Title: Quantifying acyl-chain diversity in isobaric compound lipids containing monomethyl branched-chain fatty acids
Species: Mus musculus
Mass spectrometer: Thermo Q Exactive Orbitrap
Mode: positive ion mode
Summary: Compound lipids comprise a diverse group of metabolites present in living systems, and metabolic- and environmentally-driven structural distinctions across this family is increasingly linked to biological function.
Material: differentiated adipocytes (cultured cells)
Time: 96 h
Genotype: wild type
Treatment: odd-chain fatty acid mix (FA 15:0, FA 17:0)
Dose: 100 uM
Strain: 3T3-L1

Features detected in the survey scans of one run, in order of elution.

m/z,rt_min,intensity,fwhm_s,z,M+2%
435.3214,1.03,4.7e5,4,-,-
429.2397,1.04,1.3e6,4,1,-
853.7249,1.04,5.4e5,7,1,-
855.7384,1.04,4.0e5,7,1,-
803.5430,1.04,3.6e5,4,1,-
760.5842,1.05,3.9e6,4,1,14
758.5687,1.05,2.5e6,4,1,-
746.5685,1.05,1.7e6,4,1,-
520.5083,1.05,1.2e6,7,1,-
730.5378,1.05,1.2e6,4,1,-
703.5741,1.05,1.1e6,4,1,16
782.5683,1.05,1.0e6,4,1,-
786.6001,1.05,9.4e5,4,1,-
788.6153,1.05,9.1e5,4,1,10
565.5662,1.05,7.8e5,6,1,-
825.6939,1.05,7.7e5,7,1,-
827.7087,1.05,7.0e5,7,1,-
537.5360,1.05,6.4e5,6,1,-
774.5995,1.05,6.3e5,4,1,17
748.5835,1.05,6.0e5,4,1,-
764.6754,1.05,5.3e5,7,-,-
784.5837,1.05,5.2e5,4,1,-
678.4780,1.05,4.8e5,4,-,-
634.4518,1.05,4.7e5,4,1,-
780.5529,1.05,4.7e5,4,1,-
808.5845,1.05,4.7e5,4,1,-
810.5995,1.05,4.6e5,4,1,-
722.5047,1.05,4.1e5,4,-,-
577.5187,1.05,3.8e5,7,-,-
841.6672,1.05,3.7e5,7,1,-
720.5523,1.05,3.5e5,4,1,-
766.5318,1.05,3.5e5,4,1,-
792.7070,1.12,3.2e6,7,1,-
808.7381,1.12,2.9e6,7,1,-
796.7369,1.12,1.9e6,7,1,15
806.7229,1.12,1.9e6,6,1,-
810.7526,1.12,1.4e6,7,-,-
832.7384,1.12,9.7e5,6,1,-
860.7694,1.12,8.7e5,7,-,-
766.6910,1.12,8.4e5,6,1,-
549.4872,1.12,8.1e5,7,-,-
780.7068,1.12,7.0e5,7,1,-
790.6915,1.12,6.7e5,6,1,-
872.7689,1.12,6.5e5,6,1,-
844.7386,1.12,6.0e5,7,1,-
896.7688,1.12,5.2e5,6,1,-
782.7217,1.12,4.3e5,6,-,-
870.7539,1.12,4.3e5,7,1,-
551.5032,1.12,4.2e5,7,1,-
894.7536,1.12,3.9e5,6,1,-
547.4715,1.12,3.9e5,7,-,-
868.7398,1.12,3.6e5,7,-,-
836.7687,1.18,3.2e6,1,-,-
824.7669,1.18,3.1e6,1,1,13
818.7232,1.18,2.4e6,1,1,-
834.7538,1.18,2.3e6,1,1,-
794.7222,1.18,2.1e6,1,-,-
792.7071,1.18,1.6e6,1,-,-
808.7380,1.18,1.4e6,1,1,-
806.7228,1.18,1.0e6,1,1,-
796.7368,1.18,9.8e5,1,-,-
810.7527,1.18,7.5e5,1,-,-
790.6919,1.18,4.0e5,1,-,-
872.7685,1.18,3.6e5,1,-,-
780.7067,1.18,3.4e5,1,-,-
818.7235,1.20,3.9e6,1,1,-
834.7539,1.20,3.5e6,1,1,-
876.7997,1.20,3.5e6,1,1,-
794.7222,1.20,3.2e6,1,1,-
862.7849,1.20,2.8e6,1,1,-
864.7994,1.20,2.7e6,1,1,24
792.7070,1.20,2.5e6,1,1,-
874.7849,1.20,2.4e6,1,1,-
808.7382,1.20,2.3e6,1,1,-
878.8142,1.20,2.0e6,1,1,23
796.7367,1.20,1.6e6,1,1,12
806.7232,1.20,1.6e6,1,1,-
810.7527,1.20,1.1e6,1,1,13
890.8164,1.20,9.6e5,1,1,-
832.7384,1.20,7.5e5,1,1,-
902.8162,1.20,7.3e5,1,1,-
904.8311,1.20,6.9e5,1,1,-
860.7693,1.20,6.8e5,1,1,-
892.8308,1.20,6.5e5,1,1,26
766.6911,1.20,6.4e5,1,1,-
520.5083,1.20,6.1e5,1,-,-
790.6916,1.20,5.6e5,1,1,-
872.7688,1.20,5.5e5,1,1,-
549.4872,1.20,5.2e5,1,1,-
780.7068,1.20,5.0e5,1,1,-
844.7385,1.20,4.6e5,1,1,-
906.8460,1.20,4.1e5,1,-,-
888.8007,1.20,3.9e5,1,1,-
764.6754,1.20,3.8e5,1,1,-
896.7686,1.20,3.8e5,2,1,-
822.7540,1.28,2.4e6,1,1,-
850.7849,1.28,2.4e6,1,1,-
848.7700,1.28,2.3e6,1,1,-
820.7392,1.28,2.2e6,1,1,-
876.8011,1.28,1.2e6,1,1,-
836.7699,1.28,1.2e6,1,1,-
824.7683,1.28,1.2e6,1,1,13
864.8007,1.28,9.5e5,1,1,-
878.8157,1.28,8.9e5,1,1,25
732.5536,1.28,8.4e5,1,1,-
862.7859,1.28,7.9e5,1,1,-
818.7238,1.28,7.6e5,1,1,-
760.5850,1.28,7.2e5,1,1,15
794.7228,1.28,6.9e5,1,-,-
847.7578,1.28,6.2e5,1,-,-
838.7837,1.28,5.7e5,1,1,14
792.7078,1.28,4.8e5,1,-,-
825.6943,1.28,4.1e5,1,-,-
890.8173,1.28,3.8e5,1,-,-
892.8319,1.28,3.8e5,1,1,-
827.7091,1.28,3.8e5,1,1,-
565.5667,1.28,3.5e5,1,1,-
818.7239,1.31,5.7e5,1,-,-
732.5540,1.32,1.2e6,1,1,-
760.5850,1.32,9.5e5,1,1,16
758.5697,1.32,5.1e5,1,1,-
734.5683,1.32,3.9e5,1,1,-
746.5694,1.32,3.4e5,1,1,-
822.7538,1.36,2.5e6,1,1,-
820.7390,1.36,2.5e6,1,1,-
848.7700,1.36,2.3e6,1,1,-
850.7845,1.36,2.0e6,1,1,27
836.7695,1.36,1.1e6,1,1,-
846.7549,1.36,1.1e6,1,1,-
876.8011,1.36,9.3e5,1,1,-
818.7239,1.36,9.2e5,1,1,-
834.7547,1.36,8.1e5,1,1,-
794.7229,1.36,7.5e5,1,1,-
862.7858,1.36,6.8e5,1,1,-
864.8007,1.36,6.7e5,1,1,26
792.7077,1.36,6.0e5,1,1,-
874.7858,1.36,5.8e5,1,1,-
732.5536,1.36,5.4e5,2,-,-
808.7391,1.36,5.3e5,1,1,-
760.5850,1.36,4.1e5,2,1,-
806.7239,1.36,3.6e5,1,1,-
796.7375,1.36,3.5e5,1,1,-
848.7701,1.38,1.8e6,1,1,-
824.7683,1.38,7.8e5,1,-,-
862.7860,1.38,5.7e5,2,-,-
874.7861,1.38,5.0e5,2,-,-
837.7739,1.38,4.8e5,1,-,-
818.7241,1.39,6.3e5,1,-,-
792.7079,1.39,3.8e5,1,-,-
850.7849,1.44,2.1e6,3,1,-
732.5539,1.44,1.8e6,1,1,-
760.5849,1.44,1.4e6,1,1,15
876.8013,1.44,1.1e6,3,1,-
864.8010,1.44,8.4e5,3,1,-
758.5697,1.44,7.9e5,1,1,-
878.8158,1.44,7.9e5,3,1,25
746.5693,1.44,5.7e5,1,1,-
825.7732,1.44,4.9e5,3,-,-
838.7837,1.44,4.7e5,3,1,15
863.7894,1.44,4.4e5,3,-,-
730.5385,1.44,4.2e5,1,1,-
890.8175,1.44,3.5e5,3,1,-
822.7541,1.46,2.5e6,3,1,-
820.7391,1.46,2.4e6,3,1,-
836.7699,1.46,1.1e6,3,-,-
846.7551,1.46,1.0e6,3,1,-
818.7239,1.46,8.9e5,3,1,-
834.7550,1.46,8.8e5,3,1,-
794.7231,1.46,7.6e5,3,-,-
792.7079,1.46,5.6e5,3,1,-
808.7390,1.46,5.2e5,3,1,-
875.7891,1.46,3.9e5,3,-,-
806.7236,1.46,3.7e5,2,1,-
822.7543,1.49,1.4e6,1,1,-
848.7704,1.49,1.3e6,2,1,-
820.7393,1.49,1.3e6,1,1,-
850.7851,1.49,1.2e6,2,1,30
836.7702,1.49,6.2e5,2,1,-
876.8015,1.49,6.1e5,2,1,-
846.7552,1.49,6.1e5,2,1,-
818.7243,1.49,5.1e5,1,1,-
834.7551,1.49,4.9e5,1,1,-
864.8013,1.49,4.3e5,2,1,-
862.7863,1.49,4.0e5,2,1,-
794.7231,1.49,3.9e5,1,1,-
878.8163,1.49,3.8e5,2,1,23
874.7862,1.49,3.7e5,2,1,-
732.5543,1.53,1.8e6,1,1,-
760.5854,1.53,1.4e6,1,1,14
758.5700,1.53,7.9e5,1,1,-
746.5696,1.53,5.4e5,1,1,-
730.5390,1.53,4.3e5,1,1,-
758.5700,1.56,2.6e6,1,1,-
734.5677,1.56,2.2e6,1,1,9
746.5697,1.56,1.8e6,1,1,-
730.5394,1.56,1.4e6,1,1,-
786.6009,1.56,1.1e6,1,1,-
782.5690,1.56,1.1e6,1,1,-
788.6159,1.56,9.9e5,1,1,-
703.5754,1.56,7.5e5,1,1,14
